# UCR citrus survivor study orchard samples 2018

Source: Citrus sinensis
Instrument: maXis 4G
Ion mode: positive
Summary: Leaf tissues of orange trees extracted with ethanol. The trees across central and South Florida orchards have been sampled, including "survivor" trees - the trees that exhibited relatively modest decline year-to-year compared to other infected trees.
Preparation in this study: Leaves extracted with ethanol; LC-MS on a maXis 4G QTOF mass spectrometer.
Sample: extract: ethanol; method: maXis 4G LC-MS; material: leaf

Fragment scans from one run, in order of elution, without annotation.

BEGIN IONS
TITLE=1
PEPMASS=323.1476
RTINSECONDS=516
323.148 100
281.074 44
299.089 28
255.061 17
239.066 15
241.048 13
271.094 9
149.102 9
259.098 9
321.143 8
END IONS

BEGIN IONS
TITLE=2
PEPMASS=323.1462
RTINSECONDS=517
323.147 100
281.079 54
239.073 35
241.050 22
299.091 16
259.098 14
227.071 14
285.119 11
230.087 10
271.092 10
END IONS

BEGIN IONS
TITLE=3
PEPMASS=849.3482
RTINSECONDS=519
607.253 100
849.349 39
608.255 36
575.237 29
547.234 25
377.272 18
213.053 16
548.242 15
529.224 12
609.260 11
END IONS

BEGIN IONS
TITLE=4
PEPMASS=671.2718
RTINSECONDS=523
597.235 100
598.236 66
671.273 65
599.238 30
441.189 21
467.172 20
569.243 20
481.151 17
468.174 16
469.188 14
END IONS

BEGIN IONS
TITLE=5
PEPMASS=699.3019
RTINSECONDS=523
699.301 100
591.258 45
607.251 32
579.224 32
637.296 29
592.259 28
697.434 25
625.266 25
493.218 24
635.249 21
END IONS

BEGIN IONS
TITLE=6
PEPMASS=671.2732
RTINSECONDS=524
597.234 100
671.276 46
598.236 44
441.193 22
599.235 18
569.239 18
468.176 17
481.149 15
469.178 13
467.169 10
END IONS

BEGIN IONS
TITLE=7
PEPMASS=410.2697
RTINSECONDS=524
410.269 100
121.028 94
180.066 37
122.032 12
164.070 9
229.087 8
342.209 6
173.024 5
162.055 4
248.141 4
END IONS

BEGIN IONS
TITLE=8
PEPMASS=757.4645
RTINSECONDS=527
403.188 100
377.266 78
404.192 22
378.266 8
381.208 5
379.273 5
577.321 4
405.195 3
409.189 2
239.091 2
END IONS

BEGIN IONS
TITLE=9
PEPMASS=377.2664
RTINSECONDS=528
377.267 100
325.146 22
339.157 17
353.212 13
375.116 9
313.144 8
297.149 8
241.081 7
269.082 6
227.104 6
END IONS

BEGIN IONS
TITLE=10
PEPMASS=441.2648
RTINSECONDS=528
313.273 100
183.042 85
155.011 24
441.266 23
314.279 18
201.053 11
403.188 10
421.279 10
127.016 9
98.984 7
END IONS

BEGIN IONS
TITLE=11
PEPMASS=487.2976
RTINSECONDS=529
375.172 100
319.109 81
431.236 71
487.299 51
263.045 50
432.239 30
376.176 16
320.114 16
264.052 10
377.182 8
END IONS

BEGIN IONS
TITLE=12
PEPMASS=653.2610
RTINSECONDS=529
653.264 100
613.266 49
465.191 36
317.175 36
335.196 31
391.253 31
614.271 28
392.247 26
336.196 25
604.247 24
END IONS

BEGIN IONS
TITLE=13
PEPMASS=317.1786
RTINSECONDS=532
317.178 100
286.071 9
259.094 8
311.304 6
280.253 5
178.172 5
183.109 5
217.048 5
229.055 5
157.014 4
END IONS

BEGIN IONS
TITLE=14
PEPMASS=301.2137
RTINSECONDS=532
301.216 100
163.075 28
241.143 18
243.106 17
259.099 13
290.076 13
194.072 12
187.154 11
244.116 11
175.040 10
END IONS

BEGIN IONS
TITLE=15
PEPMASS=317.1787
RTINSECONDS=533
317.179 100
163.070 11
315.096 10
115.962 9
182.055 9
287.076 9
243.061 9
286.074 9
259.096 8
296.086 8
END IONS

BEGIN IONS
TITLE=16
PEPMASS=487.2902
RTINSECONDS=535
375.175 100
148.998 71
431.234 46
263.047 40
229.085 40
259.095 30
319.109 25
376.171 24
320.122 20
485.299 17
END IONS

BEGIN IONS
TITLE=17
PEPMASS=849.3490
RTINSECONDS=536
607.254 100
608.257 32
575.226 14
609.264 10
547.233 10
475.217 7
576.233 5
501.225 4
849.344 4
565.249 4
END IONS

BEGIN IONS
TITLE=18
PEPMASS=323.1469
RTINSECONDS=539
323.147 100
281.078 50
241.055 15
321.253 13
163.039 13
297.117 13
300.094 12
196.089 11
285.112 10
270.084 10
END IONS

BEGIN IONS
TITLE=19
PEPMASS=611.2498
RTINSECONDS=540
611.249 100
569.240 36
570.244 16
609.270 9
608.263 8
510.224 6
349.138 5
350.141 5
453.233 5
494.233 5
END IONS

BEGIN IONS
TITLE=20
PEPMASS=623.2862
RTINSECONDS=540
550.257 100
623.283 63
551.260 44
579.297 30
475.207 26
477.225 25
580.305 21
489.229 18
476.214 14
478.232 12
END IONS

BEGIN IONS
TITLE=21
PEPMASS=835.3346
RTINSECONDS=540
835.337 100
607.253 100
608.261 43
609.263 41
213.055 40
547.231 35
548.235 24
575.223 22
535.236 20
576.227 18
END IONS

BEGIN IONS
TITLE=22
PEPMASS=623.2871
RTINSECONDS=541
550.258 100
623.287 70
551.259 45
579.299 33
477.229 23
580.302 17
475.212 16
489.232 13
476.220 13
552.260 9
END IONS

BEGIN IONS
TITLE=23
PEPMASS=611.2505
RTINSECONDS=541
608.261 100
569.241 91
611.247 87
548.238 60
609.268 41
570.240 28
510.226 26
448.219 21
349.138 17
350.139 17
END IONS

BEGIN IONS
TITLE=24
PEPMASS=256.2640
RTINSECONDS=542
256.264 100
229.049 58
189.056 15
217.050 13
213.055 12
243.064 12
227.069 12
244.074 10
217.092 9
201.054 9
END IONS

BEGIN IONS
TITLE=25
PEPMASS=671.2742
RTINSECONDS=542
625.229 100
626.238 52
349.143 27
669.289 17
537.211 17
636.300 17
627.277 16
597.236 14
345.243 14
510.225 13
END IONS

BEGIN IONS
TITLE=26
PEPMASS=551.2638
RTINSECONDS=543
549.251 100
551.263 50
521.253 18
522.258 11
433.201 10
461.192 8
493.261 8
421.241 7
434.213 7
405.209 7
END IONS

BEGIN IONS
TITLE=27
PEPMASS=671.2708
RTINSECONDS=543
625.231 100
349.139 56
626.229 38
537.212 33
627.270 23
333.145 22
509.219 20
411.109 17
597.232 16
671.277 16
END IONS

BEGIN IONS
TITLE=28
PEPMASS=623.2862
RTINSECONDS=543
623.287 100
621.263 88
550.259 66
579.298 41
531.232 36
463.210 34
462.205 31
540.019 31
579.258 28
551.262 26
END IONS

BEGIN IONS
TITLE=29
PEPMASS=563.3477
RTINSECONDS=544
563.347 100
164.154 4
259.095 3
447.270 3
131.050 3
373.064 3
423.152 3
284.297 3
433.297 3
229.087 3
END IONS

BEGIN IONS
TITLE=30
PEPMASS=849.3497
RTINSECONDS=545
607.255 100
608.257 40
575.234 27
547.234 26
849.349 15
548.237 11
576.229 9
609.279 7
605.238 6
531.202 6
END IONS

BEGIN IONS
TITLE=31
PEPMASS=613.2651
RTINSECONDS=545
613.268 100
571.258 53
572.259 15
569.282 14
484.246 12
570.267 11
527.266 11
483.236 9
497.223 9
539.234 9
END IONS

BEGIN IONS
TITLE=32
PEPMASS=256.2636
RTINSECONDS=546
229.049 100
227.069 35
201.055 26
256.264 23
189.054 17
205.048 15
217.054 14
217.093 12
243.067 11
213.056 10
END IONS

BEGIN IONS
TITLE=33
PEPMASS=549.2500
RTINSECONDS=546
549.249 100
521.257 18
522.256 11
421.240 9
420.228 9
406.213 8
447.213 7
461.191 6
405.206 6
493.259 5
END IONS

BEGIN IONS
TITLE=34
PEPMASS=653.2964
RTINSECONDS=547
607.255 100
653.304 52
547.235 43
608.255 33
651.281 20
548.244 16
611.269 16
579.258 14
583.294 12
223.130 11
END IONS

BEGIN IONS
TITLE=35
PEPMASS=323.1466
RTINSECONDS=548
323.146 100
281.083 43
241.047 42
297.117 14
211.076 13
299.089 13
265.091 12
271.098 11
282.083 11
255.065 11
END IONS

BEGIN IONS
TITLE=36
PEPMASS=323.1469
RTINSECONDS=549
323.145 100
281.079 28
282.077 20
239.070 17
290.082 14
299.095 11
321.152 10
297.103 10
255.066 9
285.113 6
END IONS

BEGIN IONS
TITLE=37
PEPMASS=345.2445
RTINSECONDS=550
183.114 100
243.165 28
345.243 15
184.117 13
81.031 12
133.102 9
168.093 9
187.045 8
151.085 8
242.117 7
END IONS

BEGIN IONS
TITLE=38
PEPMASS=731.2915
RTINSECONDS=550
403.188 100
349.141 66
335.126 41
404.192 41
585.245 35
550.473 29
586.240 25
334.106 24
539.191 24
686.262 24
END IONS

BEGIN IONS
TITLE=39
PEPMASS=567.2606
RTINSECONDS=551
567.258 100
549.246 39
509.214 23
335.124 21
477.229 17
147.121 16
403.192 16
296.145 15
208.066 15
313.145 15
END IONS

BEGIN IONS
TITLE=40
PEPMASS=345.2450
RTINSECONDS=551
183.114 100
345.249 17
343.111 13
184.115 12
311.954 9
123.080 8
203.178 8
308.100 8
125.066 8
95.086 8
END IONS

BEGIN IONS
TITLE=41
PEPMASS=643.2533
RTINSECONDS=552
553.222 100
643.248 61
554.221 42
403.190 29
525.230 14
526.236 12
313.143 12
334.114 11
597.206 11
622.259 10
END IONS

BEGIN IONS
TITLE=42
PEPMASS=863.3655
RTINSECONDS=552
621.271 100
622.274 29
575.230 20
547.237 15
623.272 13
475.205 8
403.193 7
576.228 5
481.360 5
503.242 5
END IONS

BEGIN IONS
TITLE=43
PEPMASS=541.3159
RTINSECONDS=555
541.314 100
281.076 32
182.054 16
299.087 15
209.077 10
373.128 7
237.104 6
223.097 6
309.130 6
123.043 5
END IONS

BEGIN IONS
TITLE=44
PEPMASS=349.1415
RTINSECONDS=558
349.143 100
245.077 14
347.220 10
200.800 9
297.122 9
264.130 9
243.068 8
238.085 8
135.117 8
131.087 7
END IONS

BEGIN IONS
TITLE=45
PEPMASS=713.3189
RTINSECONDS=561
713.317 100
663.279 74
544.211 59
664.284 36
695.305 32
545.224 25
515.204 20
696.313 19
618.245 17
487.208 17
END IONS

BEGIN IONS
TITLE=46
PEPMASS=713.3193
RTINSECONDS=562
713.319 100
663.284 87
664.288 57
544.212 38
695.302 16
545.219 15
588.234 14
617.246 12
517.235 11
696.305 11
END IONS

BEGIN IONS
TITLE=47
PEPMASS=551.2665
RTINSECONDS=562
551.267 100
533.256 28
460.223 11
461.231 11
534.259 10
435.217 9
463.211 6
421.236 6
449.234 5
407.219 4
END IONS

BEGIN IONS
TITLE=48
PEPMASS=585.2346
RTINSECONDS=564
585.236 100
498.227 35
481.220 22
453.228 20
525.217 15
425.235 10
567.449 10
583.404 9
526.221 8
499.230 8
END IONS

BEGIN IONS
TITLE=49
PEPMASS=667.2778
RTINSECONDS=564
667.278 100
579.225 34
580.264 32
517.223 30
625.310 23
652.181 22
551.262 16
580.219 15
491.209 15
535.230 15
END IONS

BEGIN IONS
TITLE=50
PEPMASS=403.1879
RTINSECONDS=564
403.191 100
334.115 27
335.129 25
401.115 15
107.084 13
401.295 12
257.074 10
80.946 9
401.188 9
317.182 8
END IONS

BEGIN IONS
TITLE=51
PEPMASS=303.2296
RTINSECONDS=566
303.231 100
281.077 28
197.089 23
84.966 20
291.084 19
185.109 17
203.166 17
245.111 17
220.136 15
287.216 15
END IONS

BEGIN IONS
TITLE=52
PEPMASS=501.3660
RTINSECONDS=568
501.362 100
499.339 10
219.061 9
441.337 6
157.063 4
440.362 3
457.358 3
362.199 3
229.085 2
221.189 2
END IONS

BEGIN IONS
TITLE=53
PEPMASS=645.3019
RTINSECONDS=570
645.299 100
254.118 53
255.118 42
181.127 34
251.068 33
105.032 30
643.269 29
591.289 26
159.121 24
542.124 23
END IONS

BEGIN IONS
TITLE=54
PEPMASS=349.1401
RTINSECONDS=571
349.142 100
151.092 9
223.049 7
327.047 7
123.042 7
175.040 6
115.055 6
237.088 6
333.241 6
306.074 6
END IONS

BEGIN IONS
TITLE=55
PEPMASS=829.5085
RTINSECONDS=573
829.507 100
519.294 22
551.290 15
501.346 4
667.438 4
552.293 3
427.229 3
827.450 3
249.180 3
85.027 3
END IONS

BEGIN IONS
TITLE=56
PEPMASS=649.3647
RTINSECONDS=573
254.118 100
105.032 20
255.118 12
517.233 11
646.304 8
621.224 7
646.264 7
647.449 5
649.364 5
633.266 5
END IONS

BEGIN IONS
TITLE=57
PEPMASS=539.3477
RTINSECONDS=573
539.350 100
283.263 64
370.335 30
281.075 22
284.265 19
537.316 18
536.271 14
423.244 10
323.142 9
194.008 9
END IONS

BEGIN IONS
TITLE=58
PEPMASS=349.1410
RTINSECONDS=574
349.142 100
123.077 8
285.097 7
173.078 7
338.158 7
159.121 6
336.114 6
317.267 6
343.160 6
217.046 6
END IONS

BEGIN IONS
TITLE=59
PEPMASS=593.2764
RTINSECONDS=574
593.280 100
591.259 32
575.267 28
576.269 12
447.219 11
474.209 9
531.241 9
547.230 9
473.196 8
475.213 8
END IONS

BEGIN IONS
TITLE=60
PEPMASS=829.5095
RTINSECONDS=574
829.510 100
501.355 9
551.279 9
502.357 6
519.287 5
288.095 5
323.152 4
816.209 4
531.201 4
261.216 4
END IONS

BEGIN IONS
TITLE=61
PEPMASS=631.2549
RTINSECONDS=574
631.248 100
538.229 35
628.472 35
325.168 31
335.121 28
575.250 27
230.957 26
294.213 24
569.274 22
155.084 21
END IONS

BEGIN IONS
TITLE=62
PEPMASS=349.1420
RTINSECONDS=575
349.144 100
179.137 9
347.198 9
243.059 9
303.059 8
230.137 7
159.121 6
258.097 6
226.942 6
292.954 6
END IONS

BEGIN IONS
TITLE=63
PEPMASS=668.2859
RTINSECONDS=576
621.234 100
668.288 54
622.270 38
345.240 27
547.227 20
476.217 19
623.275 19
575.274 16
534.222 15
624.257 15
END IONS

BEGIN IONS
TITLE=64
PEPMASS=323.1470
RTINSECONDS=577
323.147 100
281.080 29
239.068 13
299.099 9
297.117 8
255.078 7
183.084 7
243.054 6
271.097 6
282.071 6
END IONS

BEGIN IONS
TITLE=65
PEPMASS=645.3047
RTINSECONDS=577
642.369 100
645.305 82
441.121 54
643.371 42
643.307 29
628.477 27
627.470 25
335.255 24
287.735 21
121.103 20
END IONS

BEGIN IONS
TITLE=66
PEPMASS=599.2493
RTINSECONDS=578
599.251 100
498.224 18
525.210 13
453.225 12
221.149 8
470.224 7
345.240 6
499.235 6
369.219 5
481.223 5
END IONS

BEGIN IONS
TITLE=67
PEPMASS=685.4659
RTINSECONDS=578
685.467 100
682.506 51
645.304 39
351.215 21
683.514 20
646.303 15
335.268 14
199.153 14
407.235 13
683.479 12
END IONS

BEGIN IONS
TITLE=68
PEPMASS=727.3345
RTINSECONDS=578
727.330 100
663.280 81
683.309 48
608.264 35
334.114 32
544.205 29
709.326 28
635.254 28
401.131 25
519.152 25
END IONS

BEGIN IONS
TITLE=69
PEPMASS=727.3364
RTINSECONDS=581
663.281 100
727.340 98
544.209 50
664.285 47
709.328 30
608.241 22
590.260 20
607.253 18
446.215 18
545.214 18
END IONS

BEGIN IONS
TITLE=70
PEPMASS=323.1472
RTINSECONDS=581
323.149 100
281.082 90
241.050 35
213.057 32
255.064 23
297.115 21
321.163 21
155.084 17
241.093 15
253.083 15
END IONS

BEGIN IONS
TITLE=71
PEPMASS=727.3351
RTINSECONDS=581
727.338 100
663.285 67
544.215 29
664.291 24
709.320 23
665.281 13
607.247 13
579.218 13
516.219 11
588.246 10
END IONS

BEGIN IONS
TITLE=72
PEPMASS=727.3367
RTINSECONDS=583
727.332 100
663.270 62
544.215 40
327.164 40
664.284 34
323.146 31
515.184 29
489.218 28
427.218 27
461.236 26
END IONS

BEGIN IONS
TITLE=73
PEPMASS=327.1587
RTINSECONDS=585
327.160 100
271.094 28
239.070 27
297.111 25
285.109 19
241.050 15
255.062 13
253.090 8
229.047 7
213.054 6
END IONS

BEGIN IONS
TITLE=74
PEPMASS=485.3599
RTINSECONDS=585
485.362 100
259.097 14
483.388 11
483.263 7
483.329 6
82.033 4
201.074 4
269.194 4
253.154 4
203.073 3
END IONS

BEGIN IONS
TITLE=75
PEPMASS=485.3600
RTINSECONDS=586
485.361 100
259.096 20
483.371 16
482.371 9
93.068 9
123.076 8
483.307 8
149.127 8
229.083 8
128.062 8
END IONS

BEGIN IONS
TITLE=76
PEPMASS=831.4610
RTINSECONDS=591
427.225 100
428.232 18
827.506 12
829.507 6
265.083 4
429.229 4
828.524 4
109.099 3
137.062 3
209.089 3
END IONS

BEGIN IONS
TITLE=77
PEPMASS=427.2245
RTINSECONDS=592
427.224 100
165.090 92
109.100 39
191.179 20
163.146 16
233.191 15
95.088 13
325.233 13
384.296 13
339.105 12
END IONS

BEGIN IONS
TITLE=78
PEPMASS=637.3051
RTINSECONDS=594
637.308 100
581.246 80
525.180 38
337.026 37
393.086 33
582.248 29
147.116 26
239.046 15
338.029 12
469.125 11
END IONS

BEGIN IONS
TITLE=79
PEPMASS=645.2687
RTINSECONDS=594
645.274 100
573.246 89
471.218 42
499.215 37
487.209 35
519.412 28
517.226 26
545.257 22
545.215 22
537.233 20
END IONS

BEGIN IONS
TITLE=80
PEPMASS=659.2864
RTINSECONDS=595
659.288 100
611.241 11
436.323 8
437.318 7
403.190 4
657.286 4
433.217 4
312.244 4
656.282 4
413.360 4
END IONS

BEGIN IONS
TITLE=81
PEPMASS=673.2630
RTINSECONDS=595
673.264 100
613.243 6
641.235 4
614.249 3
642.241 2
551.204 2
655.254 1
349.143 1
615.243 1
552.201 1
END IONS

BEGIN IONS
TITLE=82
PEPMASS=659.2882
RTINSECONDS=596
659.283 100
657.291 22
436.322 21
656.313 20
164.087 15
243.103 15
611.274 14
413.340 13
313.207 13
427.216 12
END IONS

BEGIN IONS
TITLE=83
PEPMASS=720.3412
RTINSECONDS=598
720.340 100
661.326 74
662.329 35
560.265 15
545.242 13
546.244 11
561.271 11
663.337 10
646.299 8
647.310 7
END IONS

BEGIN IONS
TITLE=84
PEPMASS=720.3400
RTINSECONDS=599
661.329 100
720.337 88
662.333 43
545.242 26
560.260 24
646.299 21
517.242 21
259.100 9
518.249 8
561.270 8
END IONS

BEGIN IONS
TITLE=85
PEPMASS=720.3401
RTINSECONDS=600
720.338 100
661.323 70
662.332 26
545.242 20
560.272 20
646.294 14
660.314 10
561.265 10
475.189 9
546.255 9
END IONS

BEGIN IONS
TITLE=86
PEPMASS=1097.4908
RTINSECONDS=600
549.249 100
550.255 38
476.221 17
521.252 9
503.241 7
551.257 6
461.199 6
593.277 5
504.251 4
477.263 4
END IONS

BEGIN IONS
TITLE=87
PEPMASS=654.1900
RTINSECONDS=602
594.169 100
654.190 54
596.168 52
595.172 42
494.151 41
597.174 19
496.152 15
506.116 14
495.152 11
508.118 10
END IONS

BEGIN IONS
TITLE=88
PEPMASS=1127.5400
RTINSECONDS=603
535.270 100
593.276 46
536.273 30
594.279 15
533.255 9
537.280 6
507.274 5
595.286 4
534.255 3
447.213 2
END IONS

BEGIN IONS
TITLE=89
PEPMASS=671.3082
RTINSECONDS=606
625.268 100
671.310 68
627.319 56
626.268 44
523.234 29
481.223 26
524.242 24
497.256 23
628.322 23
597.272 21
END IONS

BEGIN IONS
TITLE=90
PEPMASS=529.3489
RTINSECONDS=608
529.356 100
251.126 15
191.108 13
238.166 10
329.261 10
267.123 8
351.224 8
316.656 8
277.095 7
468.343 7
END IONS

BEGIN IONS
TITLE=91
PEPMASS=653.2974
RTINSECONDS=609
653.298 100
566.291 54
254.118 38
255.120 31
493.261 29
567.310 24
537.245 21
551.263 15
565.280 15
593.272 13
END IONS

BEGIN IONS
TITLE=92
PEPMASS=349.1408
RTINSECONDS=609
349.142 100
347.260 13
172.951 10
311.154 10
273.153 10
295.118 9
185.048 9
313.286 8
101.059 8
245.075 8
END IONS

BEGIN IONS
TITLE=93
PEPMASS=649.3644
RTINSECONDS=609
254.118 100
105.033 24
255.120 16
566.295 11
465.231 7
493.268 7
396.254 6
256.128 5
647.503 4
537.249 4
END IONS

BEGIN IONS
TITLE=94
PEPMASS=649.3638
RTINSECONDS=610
254.118 100
105.034 25
255.120 12
396.254 7
566.289 5
106.036 4
605.276 4
649.364 4
77.041 3
256.135 3
END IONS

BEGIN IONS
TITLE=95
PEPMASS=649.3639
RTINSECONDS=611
254.118 100
105.033 32
255.122 22
605.278 10
647.466 6
460.221 5
561.230 5
396.251 5
327.155 5
394.286 5
END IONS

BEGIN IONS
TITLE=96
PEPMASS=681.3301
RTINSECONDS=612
635.285 100
575.263 55
636.283 23
576.269 17
641.298 15
487.210 13
637.299 10
446.209 10
577.285 9
445.197 8
END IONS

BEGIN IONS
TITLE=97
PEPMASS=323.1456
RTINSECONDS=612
323.145 100
281.078 52
297.113 23
227.069 15
271.100 15
239.067 14
282.086 13
283.102 12
241.049 12
321.145 11
END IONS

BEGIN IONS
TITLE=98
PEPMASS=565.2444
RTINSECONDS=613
565.243 100
521.259 38
503.235 21
405.208 8
461.231 8
448.214 8
563.291 8
417.202 7
446.202 7
213.060 7
END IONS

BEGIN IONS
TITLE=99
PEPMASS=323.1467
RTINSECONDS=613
323.144 100
281.077 79
241.051 61
239.072 33
297.102 27
255.065 25
183.063 25
227.071 21
185.059 19
271.098 18
END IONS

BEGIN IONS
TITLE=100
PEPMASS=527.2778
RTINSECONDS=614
527.278 100
425.205 17
267.101 12
525.327 11
525.350 10
281.081 10
365.138 9
426.207 8
161.129 6
179.075 5
END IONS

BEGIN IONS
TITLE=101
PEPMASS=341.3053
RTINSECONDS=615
341.306 100
81.067 12
83.087 10
95.085 10
267.264 8
209.076 7
241.794 7
137.058 6
250.902 5
323.154 5
END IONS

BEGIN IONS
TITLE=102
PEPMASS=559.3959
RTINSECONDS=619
559.390 100
557.425 16
557.301 16
109.101 14
330.250 12
477.072 11
127.072 10
307.100 10
378.774 10
537.225 9
END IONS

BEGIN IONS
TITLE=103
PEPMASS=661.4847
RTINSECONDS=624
661.485 100
658.270 3
659.287 3
431.310 2
146.866 1
307.087 1
432.323 1
519.233 1
551.272 1
231.174 1
END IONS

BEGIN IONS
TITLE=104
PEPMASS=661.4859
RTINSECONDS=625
661.484 100
431.312 6
658.265 5
336.026 3
659.275 3
403.199 3
613.251 3
431.226 3
229.089 3
434.247 3
END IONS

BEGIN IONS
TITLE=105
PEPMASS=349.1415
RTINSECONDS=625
349.142 100
105.952 7
213.055 6
256.153 6
185.071 5
191.173 5
97.066 5
117.069 5
148.053 4
329.053 4
END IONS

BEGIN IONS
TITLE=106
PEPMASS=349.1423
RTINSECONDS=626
349.144 100
295.183 6
282.857 6
176.042 5
187.042 5
227.749 5
335.770 5
249.150 5
107.005 5
181.083 4
END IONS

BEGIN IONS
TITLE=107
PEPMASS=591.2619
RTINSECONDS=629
591.263 100
577.283 45
435.217 20
549.289 17
563.270 15
567.292 14
578.288 13
551.299 13
533.253 12
531.237 12
END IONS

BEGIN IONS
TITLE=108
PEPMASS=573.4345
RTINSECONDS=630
573.437 100
345.240 8
349.155 8
561.281 8
243.175 7
346.245 7
571.398 7
433.228 6
459.217 6
121.032 6
END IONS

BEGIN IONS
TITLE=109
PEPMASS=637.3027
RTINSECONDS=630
635.287 100
575.264 93
637.300 67
576.271 31
547.234 29
609.311 29
475.215 25
431.182 19
417.208 15
547.273 14
END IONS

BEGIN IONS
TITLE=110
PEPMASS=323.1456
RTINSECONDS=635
323.145 100
281.079 39
297.116 23
211.071 19
253.083 18
105.069 16
239.071 16
255.067 16
107.046 13
129.067 12
END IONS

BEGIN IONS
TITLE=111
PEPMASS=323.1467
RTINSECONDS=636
323.144 100
281.080 24
255.064 13
297.108 12
217.050 12
241.049 12
254.090 11
299.094 11
129.069 11
211.079 11
END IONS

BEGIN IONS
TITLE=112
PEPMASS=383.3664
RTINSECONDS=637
313.143 100
257.078 41
314.143 30
215.034 23
271.099 21
243.098 18
381.214 18
123.048 18
256.072 17
381.187 17
END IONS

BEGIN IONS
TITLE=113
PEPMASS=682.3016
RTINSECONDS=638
682.304 100
302.097 10
441.377 9
325.143 8
287.073 7
368.146 6
313.141 5
442.376 5
638.311 5
338.098 5
END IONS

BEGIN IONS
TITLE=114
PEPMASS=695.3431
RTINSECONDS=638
649.304 100
575.262 72
650.305 54
695.343 40
487.214 30
603.252 27
576.273 23
651.319 22
259.096 20
693.536 17
END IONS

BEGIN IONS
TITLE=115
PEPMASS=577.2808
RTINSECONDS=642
577.282 100
561.286 19
549.287 14
433.200 13
421.238 9
562.293 9
460.226 8
550.286 7
447.218 7
461.230 7
END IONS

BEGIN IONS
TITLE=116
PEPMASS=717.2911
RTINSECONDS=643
717.291 100
630.274 33
629.272 27
184.073 11
613.241 11
631.281 10
628.228 10
447.204 9
137.057 8
601.254 8
END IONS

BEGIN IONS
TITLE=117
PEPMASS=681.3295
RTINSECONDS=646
635.288 100
575.269 53
636.285 37
576.268 17
487.214 13
577.264 12
459.224 12
637.283 10
302.101 9
573.250 9
END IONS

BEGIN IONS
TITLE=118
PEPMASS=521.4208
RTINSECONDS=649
521.414 100
123.115 18
518.377 16
479.346 15
203.180 15
168.050 13
519.245 12
148.125 12
81.072 11
209.121 11
END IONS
